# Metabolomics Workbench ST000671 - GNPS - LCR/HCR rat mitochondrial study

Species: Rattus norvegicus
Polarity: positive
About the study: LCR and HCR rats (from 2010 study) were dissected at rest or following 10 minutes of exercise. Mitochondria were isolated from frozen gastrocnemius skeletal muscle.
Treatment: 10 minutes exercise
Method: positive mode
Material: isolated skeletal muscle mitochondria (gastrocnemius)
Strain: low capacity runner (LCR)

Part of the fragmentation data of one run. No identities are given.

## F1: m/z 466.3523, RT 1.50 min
100.1135:31 337.1643:3 466.3542:100

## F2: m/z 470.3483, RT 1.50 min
88.0702:6 88.1132:20 133.0916:8 177.1112:13 315.1780:33 362.2265:13 370.7347:24 453.3125:17 453.3318:4 470.3513:100

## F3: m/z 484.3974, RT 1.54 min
88.1135:18 89.0593:2 102.1306:8 133.0859:5 467.3217:7 467.3427:5 484.3904:100

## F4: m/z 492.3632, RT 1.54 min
89.0639:1 133.0897:7 177.1067:6 384.2360:6 392.7481:44 483.8559:3 492.3656:100

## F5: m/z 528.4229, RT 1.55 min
88.1138:61 102.1271:36 131.0762:8 265.1450:15 317.2465:8 355.2070:13 387.2948:27 468.1685:20 511.3663:100 511.4014:10

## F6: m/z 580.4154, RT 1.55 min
89.0610:6 133.0838:12 177.1128:8 184.0723:11 472.2836:8 480.8012:35 531.2747:4 563.4002:13 578.5579:8 580.4153:100

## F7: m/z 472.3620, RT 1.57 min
121.0634:12 165.0920:18 209.1173:10 271.1663:10 305.2440:12 315.1802:78 427.3122:11 455.3413:100 463.8273:16 472.3658:100

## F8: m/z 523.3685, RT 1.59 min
89.0622:8 121.0665:9 184.0735:12 199.1297:6 333.2775:7 430.7612:23 458.7821:10 514.8514:16 514.8713:7 523.3726:100

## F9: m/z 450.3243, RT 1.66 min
57.0739:11 121.0645:10 133.0945:49 165.0822:24 275.2350:8 319.2629:59 377.2281:9 411.9717:10 433.1602:99 441.8073:100

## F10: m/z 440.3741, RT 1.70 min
88.1131:72 102.1269:6 161.0973:14 273.2191:12 310.9997:10 311.1839:16 367.0648:15 423.1266:29 423.3086:18 440.3696:100

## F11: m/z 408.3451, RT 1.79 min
55.0580:4 100.1119:100 149.0168:46 195.1202:15 279.1629:36 287.2384:18

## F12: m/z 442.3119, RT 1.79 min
87.0449:3 121.0594:5 121.0660:2 206.1113:7 209.1140:9 271.1576:24 425.2926:3 433.7828:6 442.3139:100

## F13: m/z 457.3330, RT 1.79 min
57.0735:4 101.0608:5 133.0857:5 333.2807:4 364.7234:7 392.7561:6 420.7839:8 440.3109:7 448.8144:19 457.3299:100

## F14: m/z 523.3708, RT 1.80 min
133.0857:5 177.1170:7 184.0705:4 333.2814:6 430.7643:12 458.7972:16 459.3079:3 486.8302:3 514.8588:19 523.3699:100

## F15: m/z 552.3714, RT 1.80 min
88.1135:86 131.0721:42 133.0889:95 331.1424:100 534.8435:42

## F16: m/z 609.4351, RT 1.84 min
89.0612:10 133.0839:8 177.1088:8 221.1379:7 353.2052:5 493.2789:7 494.3009:3 502.8169:31 510.3577:3 609.4364:100

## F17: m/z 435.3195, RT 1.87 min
57.0726:16 121.0646:15 229.0033:21 289.2560:10 342.7147:20 370.7376:10 398.7707:24 398.7815:11 426.8103:25 435.3207:100

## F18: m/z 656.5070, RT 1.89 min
89.0612:1 100.1138:6 133.0842:1 177.1159:2 184.0709:2 233.1860:1 557.4152:6 597.3017:3 647.9545:3 656.5064:100

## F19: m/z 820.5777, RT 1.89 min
113.0997:4 133.0848:3 647.4281:7 691.4396:3 691.4692:17 813.5342:2 820.5728:100

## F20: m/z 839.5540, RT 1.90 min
133.0850:3 177.1157:2 532.3411:2 532.3785:2 559.3608:2 652.4154:3 741.4604:3 752.5180:4 831.0375:5 839.5605:100

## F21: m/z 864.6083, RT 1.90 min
113.0972:5 133.0828:1 277.2125:1 532.3314:1 735.4886:26 847.3544:2 857.5825:1 857.6279:1 864.6010:100

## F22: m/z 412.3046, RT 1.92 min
57.0378:2 57.0474:3 57.0742:2 101.0610:44 277.2142:3 283.1540:57 395.2804:23 412.3091:100

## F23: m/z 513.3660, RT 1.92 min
104.1050:7 133.0903:4 184.0718:7 457.1467:56 495.3559:15 513.3679:100

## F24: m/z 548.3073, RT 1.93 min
104.1068:2 119.0873:15 133.0634:4 237.1702:4 263.1274:6 397.2010:3 411.1728:4 489.2382:16 531.2751:66 548.3105:100

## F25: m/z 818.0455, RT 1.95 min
131.0729:2 133.0865:3 134.0936:2 177.1124:2 221.1355:2 460.2950:2 564.3698:3 753.4965:2 809.0483:3 818.0451:100

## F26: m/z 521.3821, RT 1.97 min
89.0574:4 221.1437:6 313.1144:9 414.7688:25 448.1863:7 448.2024:5 465.1740:11 504.2635:50 510.3599:18 521.3757:100

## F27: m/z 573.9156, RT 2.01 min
89.0602:22 177.1127:32 445.2770:48 476.3058:22 503.3281:23 557.4082:69 564.3674:26 564.8992:46 565.3975:36 573.9187:100

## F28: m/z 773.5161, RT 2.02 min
89.0620:2 133.0867:2 277.2190:2 300.2012:1 345.2455:1 620.4272:3 708.9608:2 765.0027:4 765.0309:2 773.5187:100

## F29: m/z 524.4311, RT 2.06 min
100.1125:21 131.0683:2 524.4295:100

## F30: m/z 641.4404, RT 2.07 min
89.0579:6 133.0879:10 177.1116:8 576.8785:5 624.2947:8 624.4167:6 624.4298:8 632.9291:36 639.3493:8 641.4475:100

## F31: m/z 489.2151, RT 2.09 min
147.0192:10 278.2138:10 321.0250:36 360.2132:26 377.0893:99 433.1538:90 471.3379:72 472.3324:46 472.3613:18 489.2124:100

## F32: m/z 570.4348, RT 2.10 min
135.0812:2 149.0933:2 165.0898:2 177.0938:3 197.1168:6 235.1163:2 265.1440:4 329.1591:24 441.2826:7 570.4371:100

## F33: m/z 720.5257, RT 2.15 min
133.0859:5 177.1127:4 221.1495:3 277.2173:3 333.2800:6 535.3095:5 591.3736:14 647.4369:17 703.4987:28 720.5239:100

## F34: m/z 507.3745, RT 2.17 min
147.0213:10 321.0273:25 322.0373:36 377.0900:48 378.0946:79 433.1598:10 434.1541:53 490.2211:100 490.3470:8 498.8700:17

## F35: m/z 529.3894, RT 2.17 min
89.0590:9 133.0848:14 415.2510:14 456.3078:9 459.2816:26 476.3173:15 520.8688:9 520.8930:12 521.3754:21 529.3909:100

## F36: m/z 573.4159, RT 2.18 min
133.0839:8 327.1952:6 432.2782:5 453.1825:15 503.3057:6 520.3355:6 556.3885:5 564.3658:6 564.9014:34 573.4156:100

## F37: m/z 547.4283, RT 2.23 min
121.0665:5 278.2191:3 361.2136:9 362.2165:6 417.2788:13 418.2827:10 473.3246:5 474.3399:11 530.4025:32 547.4262:100

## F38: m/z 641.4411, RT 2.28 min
133.0849:6 177.1117:4 213.0915:3 239.1057:3 576.8590:7 609.4247:3 624.4161:5 632.9238:20 633.4372:8 641.4405:100

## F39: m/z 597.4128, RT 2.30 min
57.0702:2 133.0845:5 177.1145:4 241.1104:2 433.3039:2 532.8528:9 537.1948:3 588.8985:27 589.3895:7 597.4142:100

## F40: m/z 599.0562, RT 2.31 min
89.0635:27 133.0856:25 177.1102:29 239.1005:27 267.1351:7 277.2195:22 590.4073:100 590.4299:11 599.0536:90

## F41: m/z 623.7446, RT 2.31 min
87.0408:7 89.0598:13 100.1099:15 133.0924:14 177.1193:27 209.1240:14 233.1935:9 606.4175:37 606.4329:10 623.7473:100

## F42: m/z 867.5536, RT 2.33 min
89.0642:1 133.0845:1 175.0948:1 177.1102:1 277.2124:3 347.2879:2 348.2959:2 850.6044:1 859.0294:1 867.5519:100

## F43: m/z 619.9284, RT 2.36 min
133.0848:22 177.1140:12 233.1880:10 277.2145:10 371.2330:8 477.3125:15 491.2897:13 603.4104:71 611.4080:19 619.9256:100

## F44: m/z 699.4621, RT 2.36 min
184.0738:1 681.9224:6 699.4526:100

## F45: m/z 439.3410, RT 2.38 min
89.0584:3 121.0651:7 271.1605:100 321.1990:14 327.2195:67 383.2729:76 439.3467:59

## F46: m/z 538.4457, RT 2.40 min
83.0850:1 100.1123:14 538.4447:100

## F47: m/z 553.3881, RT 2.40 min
57.0672:2 89.0604:10 133.0887:2 147.0802:4 213.0943:13 239.1082:2 419.1888:7 480.3058:5 544.8741:32 553.3942:100

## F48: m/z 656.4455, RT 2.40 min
133.0882:4 177.1110:4 319.2227:4 444.3340:4 526.1926:5 527.1990:8 582.2423:4 583.2490:25 639.3090:81 656.4496:100

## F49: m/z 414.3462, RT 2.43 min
88.1098:10 165.0944:16 227.1296:21 228.1318:34 229.1333:41 284.1981:18 285.1333:11 285.1934:34 341.2574:12 414.3475:100

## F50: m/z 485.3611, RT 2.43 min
133.0869:10 272.1586:21 429.1567:26 468.3396:18 476.8608:100

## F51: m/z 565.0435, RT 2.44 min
147.0797:14 233.1920:10 277.2104:10 303.2240:7 462.7970:9 476.3035:9 547.3376:7 559.3710:28 559.6985:16 565.0474:100

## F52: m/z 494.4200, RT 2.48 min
55.0595:1 83.0885:4 100.1122:23 494.4197:100

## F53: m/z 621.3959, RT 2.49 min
133.0847:8 177.1113:7 209.1127:10 277.2144:18 321.2374:5 322.2484:5 491.2901:11 492.2743:7 603.4206:24 604.4099:100

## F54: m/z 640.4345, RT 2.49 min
133.0864:7 315.1806:5 394.0821:17 400.2958:8 475.3076:6 528.1849:19 583.2279:9 584.2521:31 614.4188:7 640.4270:100

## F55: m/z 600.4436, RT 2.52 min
95.0866:4 113.0965:15 133.0834:6 183.1446:5 219.1752:3 359.2044:6 415.2459:7 471.3102:5 471.3326:21 600.4496:100

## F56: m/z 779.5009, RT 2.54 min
133.0856:2 143.1167:2 143.1548:13 177.1076:2 277.2161:2 719.2783:4 719.3145:4 762.5560:3 770.9905:4 779.5052:100

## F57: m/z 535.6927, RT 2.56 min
100.1109:26 101.1155:13 133.0773:6 147.0679:13 177.1089:7 277.2175:20 406.2399:32 518.3721:100 520.3246:6 535.6971:95

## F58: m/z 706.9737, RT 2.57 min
89.0603:3 133.0851:3 233.1886:4 247.2055:7 259.2088:3 277.2182:3 331.2252:3 443.2653:5 698.4569:7 706.9756:100

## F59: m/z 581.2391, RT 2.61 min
135.0820:2 233.1933:1 337.0018:1 337.0237:9 393.0845:4 469.1122:4 469.1296:1 525.1850:22 525.2217:1 581.2436:100

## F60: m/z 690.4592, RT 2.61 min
133.0843:16 184.0717:10 203.1067:81 235.1220:11 347.2979:25 547.3556:17 589.3889:18 617.4320:12 673.4239:23 673.4825:100
